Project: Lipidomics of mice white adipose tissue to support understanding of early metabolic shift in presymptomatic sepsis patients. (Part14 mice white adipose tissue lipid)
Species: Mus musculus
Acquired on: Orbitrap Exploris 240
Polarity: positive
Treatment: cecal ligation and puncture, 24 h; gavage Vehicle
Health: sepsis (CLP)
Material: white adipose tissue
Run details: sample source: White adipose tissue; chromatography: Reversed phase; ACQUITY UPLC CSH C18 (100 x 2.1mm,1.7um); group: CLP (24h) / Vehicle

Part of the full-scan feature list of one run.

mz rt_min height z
836.199 7.52 1.7e6 1
518.493 7.52 9.3e5 1
580.494 7.52 7.1e5 -
788.545 7.53 1.4e6 -
880.590 7.53 1.2e6 1
842.522 7.57 1.5e6 -
758.640 7.58 3.3e6 1
698.512 7.59 6.6e6 1
769.555 7.59 1.3e6 2
777.541 7.59 1.1e6 -
836.608 7.59 1.0e6 -
759.481 7.60 2.4e6 1
758.686 7.60 1.6e6 -
680.581 7.60 1.6e6 1
758.427 7.60 1.1e6 1
694.599 7.60 9.0e5 1
1418.060 7.61 1.1e6 1
398.762 7.61 9.6e5 -
834.600 7.62 5.8e6 1
708.614 7.62 3.7e6 1
758.498 7.62 3.6e6 -
669.154 7.62 2.1e6 1
657.506 7.62 1.5e6 1
778.047 7.62 8.8e5 -
781.055 7.62 8.3e5 -
736.584 7.63 2.3e6 1
758.452 7.63 1.7e6 -
818.276 7.63 9.9e5 1
582.473 7.64 4.0e6 1
804.263 7.64 2.0e6 1
678.567 7.64 1.6e6 1
439.415 7.64 1.1e6 1
838.560 7.65 2.2e6 1
587.427 7.65 9.6e5 -
692.585 7.66 8.2e5 1
706.598 7.68 4.6e6 1
674.537 7.68 2.2e6 1
1448.072 7.68 9.6e5 1
544.458 7.69 8.6e5 1
655.492 7.70 2.1e6 1
